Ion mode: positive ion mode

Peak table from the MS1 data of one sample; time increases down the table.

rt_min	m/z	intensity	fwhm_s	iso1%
18.16	131.970	1.9e1	9	-
18.16	146.972	1.4e1	3	-
18.16	509.677	1.4e1	5	-
18.16	145.933	3.6e1	8	-
18.17	140.959	1.7e1	7	-
18.17	247.852	1.6e1	5	-
18.18	193.919	6.0e1	7	-
18.18	143.961	4.5e1	15	-
18.19	236.939	1.6e1	7	-
18.20	142.964	7.4e1	13	-
18.20	276.886	2.4e1	9	-
18.21	139.967	7.6e1	27	-
18.21	318.780	1.8e1	6	-
18.21	126.967	1.6e1	2	-
18.21	288.882	1.4e1	6	-
18.22	159.970	5.5e1	7	-
18.24	263.857	3.0e1	3	-
18.24	509.670	1.3e1	3	-
18.25	117.938	3.1e1	6	-
18.25	100.514	1.4e1	9	-
18.25	144.938	1.3e1	7	-
18.26	184.977	1.7e1	5	-
18.27	142.960	6.3e1	4	-
18.27	143.960	4.6e1	7	-
18.27	234.945	2.3e1	10	-
18.27	117.961	1.6e1	2	-
18.28	115.967	2.9e1	4	-
18.28	112.023	1.6e1	3	-
18.29	138.985	1.3e1	5	-
18.31	142.962	5.9e1	17	-
18.31	363.767	1.9e1	4	-
18.32	414.712	2.3e1	6	-
18.32	112.961	2.2e1	5	-
18.32	128.955	7.0e1	25	-
18.32	100.935	2.1e1	4	-
18.33	287.878	3.3e1	8	-
18.37	182.976	5.6e1	6	-
18.37	115.969	2.1e1	6	-
18.38	114.972	3.8e1	10	-
18.38	135.947	1.7e1	12	-
18.39	235.868	1.4e1	5	-
18.40	184.979	1.3e1	3	-
18.41	158.006	1.9e1	4	-
18.42	143.960	3.7e1	3	-
18.42	408.762	2.4e1	7	-
18.43	310.833	1.7e1	5	-
18.43	107.955	1.3e1	3	-
18.44	146.938	1.6e1	4	-
18.45	263.850	2.9e1	4	-
18.45	112.959	1.7e1	4	-
18.47	363.770	1.4e1	5	-
18.49	159.965	2.7e1	5	-
18.49	100.938	2.4e1	15	-
18.50	193.915	2.6e1	6	-
18.50	111.975	1.8e1	3	-
18.51	193.918	2.9e1	8	-
18.52	143.960	4.6e1	22	-
18.53	182.977	3.1e1	6	-
18.53	112.964	2.0e1	4	-
18.55	143.963	4.6e1	8	-
18.55	186.951	3.6e1	7	-
18.55	408.768	2.5e1	9	-
18.56	114.967	2.3e1	6	-
18.57	135.950	2.9e1	7	-
18.59	246.854	3.4e1	7	-
18.61	259.870	1.3e1	3	-
18.65	117.939	4.8e1	14	-
18.66	186.956	3.2e1	5	-
18.67	146.939	2.6e1	9	-
18.67	107.956	2.2e1	9	-
18.68	145.929	3.6e1	5	-
18.68	246.860	2.5e1	5	-
18.68	193.919	2.4e1	7	-
18.69	139.965	3.3e1	5	-
18.70	117.937	3.8e1	9	-
18.71	114.972	1.7e1	4	-
18.73	263.859	1.7e1	7	-
18.73	241.871	1.4e1	4	-
18.74	118.946	7.3e1	37	-
18.75	146.940	3.1e1	3	-
18.76	118.947	5.5e1	5	-
18.76	258.878	4.7e1	3	-
18.77	139.964	3.0e1	14	-
18.79	163.939	1.4e1	6	-
18.80	107.953	1.8e1	10	-
18.82	158.961	8.2e1	26	-
18.82	145.933	4.0e1	4	-
18.83	143.960	4.2e1	36	-
18.84	114.971	1.6e1	5	-
18.87	117.938	4.3e1	31	-
18.88	145.935	4.4e1	4	-
18.88	146.939	2.7e1	7	-
18.91	142.963	2.9e1	7	-
18.91	246.852	1.6e1	4	-
18.97	186.957	3.2e1	4	-
18.99	135.949	3.3e1	16	-
19.00	145.931	3.9e1	3	-
19.02	107.956	2.3e1	14	-
19.05	193.917	1.3e1	11	-
19.06	163.939	1.4e1	6	-
19.10	135.946	4.3e1	5	-
19.11	142.960	2.2e1	10	-
19.11	263.858	1.6e1	4	-
19.13	186.957	2.7e1	9	-
19.18	142.959	1.6e1	12	-
19.19	262.849	1.4e1	6	-
19.20	117.941	3.3e1	6	-
19.20	146.942	2.1e1	5	-
19.24	118.947	6.2e1	10	-
19.26	100.936	1.7e1	4	-
19.27	128.955	4.8e1	17	-
19.30	118.948	5.2e1	8	-
19.31	114.969	1.5e1	4	-
19.31	130.968	4.1e1	14	-
19.32	128.952	3.0e1	4	-
19.35	139.961	2.2e1	6	-
19.37	146.942	2.2e1	8	-
19.40	117.941	3.5e1	3	-
